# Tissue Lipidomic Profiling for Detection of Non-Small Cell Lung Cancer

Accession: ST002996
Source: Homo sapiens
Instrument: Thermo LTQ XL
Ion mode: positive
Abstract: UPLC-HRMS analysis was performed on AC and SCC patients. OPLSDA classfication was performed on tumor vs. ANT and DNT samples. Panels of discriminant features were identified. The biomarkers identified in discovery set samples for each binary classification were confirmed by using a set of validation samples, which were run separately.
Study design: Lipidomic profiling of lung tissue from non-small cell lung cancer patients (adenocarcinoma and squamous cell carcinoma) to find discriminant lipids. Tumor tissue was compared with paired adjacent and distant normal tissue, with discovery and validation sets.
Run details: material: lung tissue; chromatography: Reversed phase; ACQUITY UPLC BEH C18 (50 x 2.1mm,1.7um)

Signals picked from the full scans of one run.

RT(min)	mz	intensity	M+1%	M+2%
13.70	723.5102	1.4e6	-	-
13.70	586.5916	1.4e6	-	-
13.70	565.5668	1.2e6	-	-
13.70	598.5754	1.1e6	-	-
13.70	922.6497	9.1e5	-	-
13.72	664.6234	7.4e6	42	-
13.72	786.6827	6.2e6	-	-
13.72	645.5421	5.2e6	40	-
13.72	814.6288	3.5e6	39	-
13.72	635.5007	2.8e6	-	-
13.72	686.6061	1.4e6	-	-
13.72	864.6455	1.3e6	-	-
13.72	522.5971	1.2e6	-	-
13.72	1124.7986	1.1e6	80	-
13.72	704.6664	9.8e5	-	-
13.72	548.5402	6.8e5	-	-
13.74	103.1121	9.2e6	-	-
13.74	838.6308	7.9e6	54	-
13.74	122.0813	5.6e6	-	-
13.74	759.6373	5.2e6	-	-
13.74	341.3047	3.0e6	-	-
13.74	605.5500	2.9e6	61	-
13.74	733.5924	2.8e6	64	29
13.74	666.6028	2.7e6	45	84
13.74	406.3289	2.5e6	31	-
13.74	824.7023	2.3e6	-	-
13.74	1118.7920	2.2e6	60	-
13.74	721.6440	1.6e6	-	-
13.74	788.5439	1.1e6	-	-
13.74	126.3096	7.5e5	-	-
13.77	684.6492	9.1e6	47	12
13.77	580.6023	7.6e6	47	-
13.77	764.6395	7.1e6	50	-
13.77	654.6153	5.9e6	49	-
13.77	690.6862	5.5e6	53	-
13.77	890.6984	5.2e6	53	-
13.77	618.6169	5.0e6	61	-
13.77	886.6522	2.1e6	66	-
13.77	339.2891	1.9e6	-	-
13.77	752.6386	1.6e6	-	-
13.77	629.5503	1.5e6	-	-
13.77	651.5670	1.2e6	-	-
13.77	628.3743	9.5e5	-	-
13.77	167.0127	9.0e5	-	-
13.77	735.6597	8.2e5	-	-
13.77	734.6475	7.4e5	-	-
13.79	738.6232	6.1e6	-	-
13.79	664.6708	6.0e6	-	-
13.79	636.6284	5.2e6	51	-
13.79	836.6481	5.1e6	-	-
13.79	721.5061	5.1e6	59	-
13.79	668.6537	4.0e6	47	-
13.79	658.6488	3.7e6	-	-
13.79	662.6439	2.3e6	-	-
13.79	736.6077	1.7e6	51	-
13.79	962.7451	1.4e6	-	-
13.79	693.6154	1.3e6	-	-
13.79	692.6188	1.1e6	-	-
13.79	328.3209	8.5e5	-	-
13.81	760.6197	6.7e6	45	-
13.81	825.6817	4.3e6	-	-
13.81	610.6132	1.2e6	-	-
13.81	610.1842	8.4e5	-	-
13.85	159.0416	3.5e6	-	-
13.85	956.7365	1.8e6	76	-
13.85	820.7136	1.6e6	-	-
13.85	877.6483	1.0e6	-	-
13.85	226.1202	1.0e6	-	-
13.85	108.3040	7.9e5	-	-
13.87	203.9221	5.9e6	-	-
13.87	124.9999	5.0e6	-	-
13.87	185.0572	3.2e6	-	-
13.87	873.7520	2.5e6	-	-
13.87	204.1729	2.4e6	-	-
13.89	816.0644	1.7e6	-	-
13.89	648.5721	1.0e6	-	-
13.92	674.6442	8.8e6	46	-
13.92	666.6379	4.9e6	51	-
13.92	892.7132	3.9e6	42	-
13.92	791.6696	1.8e6	-	-
13.92	815.8472	1.6e6	-	-
13.94	644.5949	4.3e6	47	-
13.94	772.2732	2.2e6	-	-
13.94	1139.8197	2.1e6	-	-
13.94	612.6077	1.9e6	-	-
13.94	262.2525	1.5e6	-	-
13.94	847.7251	1.1e6	-	-
13.94	774.2728	1.0e6	-	-
13.94	932.7069	9.5e5	-	-
13.94	740.6336	9.1e5	-	-
13.94	265.2717	7.7e5	-	-
13.96	654.6388	7.8e6	53	49
13.96	800.6986	6.3e6	-	-
13.96	102.0918	6.0e6	-	-
13.96	686.5841	3.1e6	39	-
13.96	652.6229	2.6e6	53	-
13.96	680.6665	2.5e6	67	-
13.96	878.6609	1.8e6	-	-
13.96	822.6374	1.2e6	-	-
13.96	660.5691	9.6e5	-	-
